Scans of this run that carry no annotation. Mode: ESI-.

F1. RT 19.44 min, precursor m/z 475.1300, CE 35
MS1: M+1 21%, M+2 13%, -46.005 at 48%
132.942: 18%; 237.094: 21%; 294.229: 30%; 328.991: 39%; 360.007: 9%;
374.113: 15%; 383.348: 86%; 389.226: 18%; 429.310: 12%; 430.744: 29%;
455.020: 32%; 457.026: 100%; 458.015: 4%

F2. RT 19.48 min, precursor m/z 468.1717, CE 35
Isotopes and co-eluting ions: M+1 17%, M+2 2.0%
341.236: 100%; 424.083: 7%

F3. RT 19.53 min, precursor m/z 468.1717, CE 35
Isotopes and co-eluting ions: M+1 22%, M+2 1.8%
341.233: 100%; 423.895: 7%

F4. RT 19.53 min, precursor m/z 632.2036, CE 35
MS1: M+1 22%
503.281: 100%

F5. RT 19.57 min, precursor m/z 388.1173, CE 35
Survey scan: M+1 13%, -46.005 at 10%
341.072: 11%; 342.142: 100%

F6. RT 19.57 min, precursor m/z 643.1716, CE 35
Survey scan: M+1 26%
303.096: 6%; 321.142: 9%; 479.154: 26%; 497.153: 13%; 539.260: 39%;
625.172: 100%

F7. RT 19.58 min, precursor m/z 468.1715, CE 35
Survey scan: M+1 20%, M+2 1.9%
269.087: 6%; 339.239: 25%; 340.280: 21%; 381.070: 14%; 385.129: 82%;
422.334: 24%; 423.056: 100%; 425.231: 31%; 450.984: 7%

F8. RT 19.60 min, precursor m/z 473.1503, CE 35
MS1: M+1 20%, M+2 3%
149.046: 6%; 269.189: 9%; 306.173: 15%; 316.936: 7%; 340.910: 12%;
342.274: 31%; 343.313: 5%; 381.220: 4%; 382.987: 6%; 387.027: 28%;
389.131: 25%; 390.273: 6%; 424.992: 9%; 427.082: 100%; 453.178: 17%;
455.108: 26%; 456.055: 18%

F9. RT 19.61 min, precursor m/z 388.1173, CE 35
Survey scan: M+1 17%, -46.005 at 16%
341.089: 9%; 342.217: 100%

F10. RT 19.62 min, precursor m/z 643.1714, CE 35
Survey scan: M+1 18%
303.093: 8%; 321.046: 8%; 479.167: 19%; 497.251: 16%; 539.221: 30%;
625.244: 100%

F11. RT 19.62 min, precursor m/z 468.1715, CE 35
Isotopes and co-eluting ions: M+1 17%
288.211: 12%; 335.087: 10%; 337.053: 12%; 339.147: 59%; 340.063: 14%;
379.277: 5%; 381.179: 10%; 383.393: 6%; 385.052: 100%; 423.019: 82%;
425.103: 6%

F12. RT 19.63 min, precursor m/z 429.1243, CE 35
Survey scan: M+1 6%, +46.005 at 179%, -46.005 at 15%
270.140: 10%; 311.222: 5%; 333.211: 5%; 341.195: 100%; 359.261: 11%;
384.754: 24%; 385.401: 14%; 387.132: 6%; 391.128: 8%; 403.207: 12%;
411.382: 5%; 412.330: 7%; 413.300: 10%

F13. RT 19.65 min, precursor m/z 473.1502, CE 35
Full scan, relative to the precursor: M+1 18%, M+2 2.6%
269.216: 19%; 291.049: 19%; 326.930: 19%; 341.348: 10%; 342.181: 25%;
347.088: 19%; 381.241: 13%; 383.255: 36%; 387.152: 50%; 388.883: 22%;
425.050: 10%; 426.994: 100%; 429.168: 42%; 436.975: 14%; 440.982: 16%;
452.825: 9%; 453.478: 74%; 455.073: 14%

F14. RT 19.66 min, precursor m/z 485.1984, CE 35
145.058: 100%; 323.132: 4%; 339.240: 9%; 341.185: 24%; 395.156: 5%;
396.834: 31%; 439.179: 16%; 440.976: 6%; 467.031: 60%

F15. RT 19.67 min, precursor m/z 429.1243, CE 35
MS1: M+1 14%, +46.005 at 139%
298.951: 6%; 333.219: 4%; 341.166: 100%; 384.447: 4%; 385.202: 29%;
391.178: 5%; 410.953: 12%; 413.126: 10%

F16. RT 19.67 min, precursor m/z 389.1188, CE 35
341.298: 9%; 343.132: 100%; 371.077: 4%

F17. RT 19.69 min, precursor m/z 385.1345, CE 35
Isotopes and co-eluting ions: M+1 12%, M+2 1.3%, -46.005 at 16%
339.165: 100%

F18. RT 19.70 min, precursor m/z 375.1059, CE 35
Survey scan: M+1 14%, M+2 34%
331.000: 5%; 339.184: 100%

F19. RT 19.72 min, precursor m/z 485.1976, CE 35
145.014: 100%; 285.719: 4%; 304.846: 4%; 339.327: 20%; 341.368: 8%;
356.043: 8%; 382.343: 4%; 395.408: 21%; 396.482: 21%; 397.207: 27%;
410.860: 4%; 425.424: 9%; 438.247: 6%; 439.204: 23%; 441.094: 5%;
444.092: 5%; 467.137: 46%; 469.565: 14%

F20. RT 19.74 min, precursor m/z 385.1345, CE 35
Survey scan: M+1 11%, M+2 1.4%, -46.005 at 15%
339.263: 100%

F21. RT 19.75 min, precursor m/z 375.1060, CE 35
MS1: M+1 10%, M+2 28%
339.248: 100%

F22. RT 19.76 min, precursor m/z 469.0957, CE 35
339.113: 74%; 340.034: 25%; 380.994: 4%; 383.405: 4%; 385.068: 79%;
401.028: 4%; 422.963: 100%; 425.100: 5%

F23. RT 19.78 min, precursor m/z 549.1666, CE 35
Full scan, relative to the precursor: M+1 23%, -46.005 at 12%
503.274: 100%

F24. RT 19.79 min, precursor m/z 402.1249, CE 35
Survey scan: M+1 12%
182.954: 17%; 201.975: 31%; 216.876: 36%; 247.020: 39%; 263.858: 51%;
272.934: 42%; 305.724: 21%; 310.051: 38%; 311.299: 19%; 314.354: 10%;
344.734: 5%; 350.958: 24%; 356.105: 43%; 358.161: 100%; 366.018: 70%;
370.989: 48%; 374.065: 7%; 384.105: 69%

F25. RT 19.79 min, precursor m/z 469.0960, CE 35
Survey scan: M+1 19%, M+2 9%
288.176: 4%; 339.156: 90%; 340.373: 5%; 383.265: 14%; 385.027: 61%;
396.813: 4%; 422.947: 100%; 424.100: 6%; 425.208: 12%; 450.438: 6%

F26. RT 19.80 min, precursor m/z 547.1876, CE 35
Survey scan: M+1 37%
455.293: 8%; 501.321: 100%; 525.759: 18%

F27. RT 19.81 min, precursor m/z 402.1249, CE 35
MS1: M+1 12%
176.903: 25%; 208.022: 23%; 216.114: 9%; 227.891: 27%; 237.021: 100%;
247.029: 12%; 256.138: 37%; 272.164: 15%; 288.354: 16%; 313.138: 70%;
314.150: 23%; 316.077: 42%; 320.077: 17%; 341.417: 25%; 359.982: 81%;
384.993: 8%; 386.148: 14%; 387.411: 12%

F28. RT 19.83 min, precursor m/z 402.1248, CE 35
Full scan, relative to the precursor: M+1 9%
202.047: 100%; 252.298: 25%; 287.110: 92%; 317.921: 15%; 356.000: 70%;
357.125: 30%; 378.669: 68%; 384.973: 61%

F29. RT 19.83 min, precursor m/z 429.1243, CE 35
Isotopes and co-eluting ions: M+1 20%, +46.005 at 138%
208.772: 5%; 311.040: 4%; 323.066: 11%; 339.280: 54%; 341.342: 80%;
343.010: 8%; 357.213: 16%; 367.138: 4%; 383.201: 100%; 385.044: 6%;
385.968: 10%; 411.277: 10%

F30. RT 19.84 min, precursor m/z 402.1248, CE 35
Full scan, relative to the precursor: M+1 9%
183.871: 26%; 187.973: 26%; 223.034: 47%; 242.029: 35%; 249.156: 64%;
313.060: 12%; 341.011: 19%; 343.298: 30%; 356.067: 43%; 358.293: 56%;
359.999: 68%; 361.310: 49%; 376.097: 19%; 383.210: 36%; 386.109: 100%;
387.133: 89%

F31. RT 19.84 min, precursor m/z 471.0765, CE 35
339.143: 4%; 341.219: 98%; 342.215: 10%; 385.162: 6%; 387.109: 41%;
424.966: 100%

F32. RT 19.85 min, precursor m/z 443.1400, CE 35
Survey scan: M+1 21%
234.894: 9%; 236.856: 19%; 250.826: 6%; 257.266: 6%; 297.069: 12%;
313.332: 6%; 319.189: 5%; 335.295: 15%; 339.254: 95%; 354.347: 5%;
364.064: 16%; 365.227: 7%; 378.992: 21%; 384.868: 10%; 394.822: 9%;
397.142: 100%; 399.430: 48%; 425.188: 33%

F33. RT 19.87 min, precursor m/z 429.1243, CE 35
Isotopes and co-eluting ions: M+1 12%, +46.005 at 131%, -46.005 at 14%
296.962: 7%; 324.924: 5%; 339.250: 52%; 341.102: 39%; 342.317: 7%;
383.040: 100%; 385.159: 6%

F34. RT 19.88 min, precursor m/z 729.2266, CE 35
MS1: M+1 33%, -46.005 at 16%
281.207: 27%; 385.245: 45%; 386.659: 39%; 387.385: 62%; 388.887: 79%;
398.914: 91%; 548.089: 35%; 597.792: 38%; 631.435: 50%; 656.597: 42%;
664.556: 100%; 693.353: 23%; 709.288: 34%

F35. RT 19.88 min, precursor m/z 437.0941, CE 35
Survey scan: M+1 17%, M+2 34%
171.091: 8%; 182.094: 9%; 191.042: 36%; 237.911: 20%; 302.809: 24%;
333.060: 40%; 361.256: 16%; 391.182: 100%; 392.984: 23%; 394.277: 26%;
419.140: 24%

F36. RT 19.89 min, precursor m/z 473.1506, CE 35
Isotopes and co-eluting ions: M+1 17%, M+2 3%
201.083: 17%; 292.947: 22%; 327.950: 49%; 341.182: 76%; 342.063: 23%;
389.969: 89%; 408.286: 17%; 428.263: 100%; 430.059: 22%; 438.169: 65%;
456.418: 32%; 464.772: 87%

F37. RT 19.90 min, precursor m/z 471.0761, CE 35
341.167: 74%; 342.338: 15%; 386.983: 46%; 425.004: 100%

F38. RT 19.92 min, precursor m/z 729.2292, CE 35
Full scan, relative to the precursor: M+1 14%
253.149: 100%; 638.956: 23%; 685.158: 65%; 696.910: 20%; 711.523: 43%

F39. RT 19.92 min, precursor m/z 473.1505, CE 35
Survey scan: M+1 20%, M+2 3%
292.186: 11%; 308.973: 15%; 310.754: 32%; 328.147: 61%; 341.096: 20%;
342.751: 35%; 379.213: 20%; 382.412: 15%; 383.953: 17%; 387.340: 33%;
410.836: 8%; 412.361: 31%; 428.179: 100%; 430.128: 68%; 445.902: 51%;
454.264: 16%

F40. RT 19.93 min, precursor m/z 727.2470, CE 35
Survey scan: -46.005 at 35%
383.273: 13%; 384.186: 59%; 542.933: 25%; 551.450: 28%; 580.814: 28%;
601.079: 100%; 661.292: 39%; 672.131: 24%

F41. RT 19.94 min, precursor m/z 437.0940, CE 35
277.119: 37%; 292.132: 6%; 308.097: 10%; 316.941: 15%; 332.971: 100%;
347.347: 30%; 351.134: 23%; 353.163: 12%; 364.404: 10%; 375.085: 26%;
376.042: 17%; 390.400: 39%; 391.157: 93%; 392.325: 42%; 393.145: 11%

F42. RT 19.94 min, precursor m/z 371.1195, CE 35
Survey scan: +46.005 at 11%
325.168: 100%

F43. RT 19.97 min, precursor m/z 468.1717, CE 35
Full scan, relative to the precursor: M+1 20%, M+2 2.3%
223.214: 4%; 339.194: 100%; 380.087: 7%

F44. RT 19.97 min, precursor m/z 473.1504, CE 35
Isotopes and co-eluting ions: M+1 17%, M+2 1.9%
268.243: 12%; 268.984: 7%; 283.118: 15%; 328.229: 30%; 339.236: 23%;
343.088: 6%; 356.155: 20%; 383.089: 59%; 385.189: 22%; 395.360: 12%;
403.191: 6%; 429.065: 100%; 429.893: 17%; 430.940: 35%; 439.197: 6%;
451.462: 36%; 455.513: 10%; 457.248: 73%

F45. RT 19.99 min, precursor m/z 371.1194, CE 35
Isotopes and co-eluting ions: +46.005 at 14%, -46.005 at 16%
325.217: 100%

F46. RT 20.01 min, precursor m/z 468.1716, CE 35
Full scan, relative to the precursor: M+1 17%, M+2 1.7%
339.210: 100%; 362.772: 7%; 376.220: 5%; 380.043: 5%; 383.117: 7%;
394.067: 15%; 422.260: 4%; 423.894: 7%

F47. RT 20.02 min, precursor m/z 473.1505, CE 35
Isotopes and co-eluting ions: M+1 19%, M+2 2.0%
140.924: 4%; 256.041: 14%; 270.079: 8%; 285.172: 7%; 306.189: 6%;
341.122: 6%; 342.157: 9%; 383.259: 100%; 385.052: 4%; 386.881: 12%;
421.715: 7%; 429.210: 38%; 430.486: 25%; 431.236: 7%; 455.241: 49%;
456.999: 35%

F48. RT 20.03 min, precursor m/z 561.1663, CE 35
218.963: 50%; 221.085: 53%; 311.919: 9%; 342.172: 30%; 380.185: 15%;
384.211: 86%; 473.267: 93%; 477.072: 48%; 499.443: 29%; 515.005: 100%;
519.651: 37%; 543.320: 64%

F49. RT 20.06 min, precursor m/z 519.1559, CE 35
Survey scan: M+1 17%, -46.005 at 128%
312.993: 27%; 314.242: 33%; 315.021: 19%; 341.147: 77%; 346.165: 66%;
363.311: 77%; 384.250: 41%; 429.168: 21%; 459.072: 38%; 475.484: 76%;
501.051: 100%; 501.673: 73%; 502.288: 49%

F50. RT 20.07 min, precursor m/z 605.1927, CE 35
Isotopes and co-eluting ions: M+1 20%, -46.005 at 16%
215.033: 4%; 265.164: 15%; 283.154: 14%; 317.138: 7%; 329.109: 4%;
397.265: 6%; 415.255: 10%; 485.345: 5%; 511.271: 6%; 573.302: 100%;
587.346: 5%

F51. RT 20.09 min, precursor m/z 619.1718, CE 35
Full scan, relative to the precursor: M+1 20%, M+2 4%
411.208: 7%; 429.359: 100%; 453.283: 9%; 471.312: 34%; 525.256: 11%;
543.268: 56%; 587.219: 93%; 601.322: 31%

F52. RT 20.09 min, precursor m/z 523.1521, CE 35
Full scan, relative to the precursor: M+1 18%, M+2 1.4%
226.016: 6%; 243.171: 32%; 261.034: 100%; 272.254: 5%; 330.331: 52%;
331.214: 26%; 419.050: 15%; 434.177: 4%; 505.385: 38%

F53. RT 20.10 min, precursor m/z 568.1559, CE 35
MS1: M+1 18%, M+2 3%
192.154: 34%; 212.976: 28%; 254.085: 14%; 261.240: 64%; 272.260: 34%;
281.117: 35%; 283.347: 19%; 305.166: 10%; 306.068: 61%; 337.021: 44%;
338.170: 100%; 376.050: 10%; 502.545: 29%; 550.481: 48%

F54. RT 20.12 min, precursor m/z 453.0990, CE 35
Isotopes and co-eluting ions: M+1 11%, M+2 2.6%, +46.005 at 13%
172.934: 5%; 191.051: 100%; 254.025: 8%; 272.299: 4%; 274.241: 9%;
306.081: 10%; 319.210: 13%; 348.965: 30%; 365.249: 6%; 381.213: 7%;
435.291: 10%

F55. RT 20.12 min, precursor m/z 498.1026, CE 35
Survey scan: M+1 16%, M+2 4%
304.048: 14%; 321.024: 15%; 360.406: 44%; 364.105: 11%; 366.800: 16%;
368.055: 7%; 393.325: 89%; 394.140: 59%; 478.914: 31%; 480.139: 100%

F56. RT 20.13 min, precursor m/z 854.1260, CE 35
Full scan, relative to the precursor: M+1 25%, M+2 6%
540.158: 100%; 732.005: 83%

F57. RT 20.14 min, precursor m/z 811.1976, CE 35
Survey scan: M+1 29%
501.287: 89%; 519.981: 58%; 586.142: 24%; 618.015: 100%; 621.491: 17%;
679.300: 17%; 694.647: 51%; 766.642: 54%; 793.674: 40%

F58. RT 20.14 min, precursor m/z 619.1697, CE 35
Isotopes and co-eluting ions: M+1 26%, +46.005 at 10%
411.158: 9%; 429.296: 91%; 453.301: 6%; 471.268: 30%; 525.248: 9%;
543.245: 61%; 569.266: 5%; 575.402: 5%; 587.179: 100%; 601.223: 33%

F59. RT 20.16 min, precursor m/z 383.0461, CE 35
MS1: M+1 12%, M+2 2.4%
148.983: 4%; 190.987: 43%; 221.000: 10%; 323.187: 48%; 341.208: 100%;
365.099: 5%

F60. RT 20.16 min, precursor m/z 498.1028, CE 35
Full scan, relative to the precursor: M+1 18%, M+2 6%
190.866: 46%; 280.928: 23%; 298.208: 10%; 304.100: 17%; 350.130: 9%;
367.106: 18%; 368.299: 17%; 393.194: 26%; 394.315: 15%; 398.761: 91%;
435.977: 43%; 452.120: 29%; 453.876: 35%; 479.232: 97%; 480.078: 100%;
481.132: 18%

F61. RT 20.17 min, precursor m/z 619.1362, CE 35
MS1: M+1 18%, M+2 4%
411.238: 6%; 429.266: 85%; 453.190: 5%; 471.238: 40%; 507.376: 4%;
525.356: 6%; 543.398: 50%; 569.249: 5%; 587.340: 100%; 601.295: 23%

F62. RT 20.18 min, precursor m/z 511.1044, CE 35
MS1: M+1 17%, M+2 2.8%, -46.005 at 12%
301.013: 7%; 318.941: 100%; 407.215: 5%; 492.752: 9%

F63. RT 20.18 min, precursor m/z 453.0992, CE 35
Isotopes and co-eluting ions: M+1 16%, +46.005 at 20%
190.937: 100%; 200.089: 20%; 215.142: 4%; 260.222: 20%; 261.060: 9%;
337.157: 29%; 338.960: 9%; 348.985: 67%; 354.957: 17%; 405.298: 5%;
409.417: 62%

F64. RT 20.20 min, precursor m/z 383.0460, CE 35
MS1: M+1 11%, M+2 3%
111.071: 5%; 143.038: 5%; 191.004: 100%; 323.201: 22%; 337.026: 6%;
341.272: 55%; 365.360: 8%

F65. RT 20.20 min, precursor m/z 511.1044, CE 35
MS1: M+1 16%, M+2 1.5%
318.940: 100%; 407.263: 6%; 448.938: 7%; 493.052: 9%

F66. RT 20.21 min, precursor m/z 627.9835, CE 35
224.103: 40%; 239.083: 14%; 242.083: 55%; 286.233: 34%; 332.171: 17%;
372.102: 13%; 380.239: 8%; 392.028: 11%; 399.752: 15%; 435.260: 16%;
436.051: 89%; 438.138: 100%; 494.229: 19%; 530.415: 30%; 540.215: 35%;
607.381: 10%; 610.328: 12%; 618.718: 10%

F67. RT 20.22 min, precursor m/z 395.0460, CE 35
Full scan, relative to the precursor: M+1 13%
190.981: 100%; 197.213: 34%; 204.924: 38%; 359.204: 37%; 377.420: 87%

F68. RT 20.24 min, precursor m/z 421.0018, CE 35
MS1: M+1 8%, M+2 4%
190.982: 100%

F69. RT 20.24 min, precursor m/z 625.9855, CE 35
224.249: 18%; 242.045: 36%; 272.056: 5%; 286.168: 33%; 295.144: 13%;
314.173: 5%; 435.873: 100%; 438.157: 13%; 494.856: 6%; 523.409: 9%;
528.972: 9%; 584.102: 16%

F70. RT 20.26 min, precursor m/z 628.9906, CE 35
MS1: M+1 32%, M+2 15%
223.967: 5%; 333.016: 9%; 437.174: 100%; 539.095: 4%

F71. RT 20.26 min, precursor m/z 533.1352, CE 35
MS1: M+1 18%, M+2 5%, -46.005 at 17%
191.136: 9%; 341.050: 50%; 435.066: 4%; 443.273: 8%; 453.114: 14%;
473.208: 14%; 515.066: 100%

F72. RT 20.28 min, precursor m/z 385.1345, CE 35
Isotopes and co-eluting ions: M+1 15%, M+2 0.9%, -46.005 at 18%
339.151: 100%

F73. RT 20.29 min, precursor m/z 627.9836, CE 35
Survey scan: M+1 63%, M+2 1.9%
224.129: 4%; 285.955: 5%; 333.087: 13%; 437.026: 100%; 438.123: 9%;
524.433: 9%; 540.135: 4%

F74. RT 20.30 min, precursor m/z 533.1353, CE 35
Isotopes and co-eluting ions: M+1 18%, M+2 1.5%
233.092: 10%; 240.047: 13%; 321.228: 10%; 325.347: 10%; 341.203: 100%;
429.477: 9%; 484.526: 8%; 486.792: 35%; 498.273: 7%; 515.333: 49%

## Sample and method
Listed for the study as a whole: Petroselinum crispum, blank sample
MS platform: LTQ-FT (Thermo Fisher Scientific)
This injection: treatment: cultivation shelf grown; tissue: root; organism: Petroselinum crispum
Study: LC-MS analysis of parsley
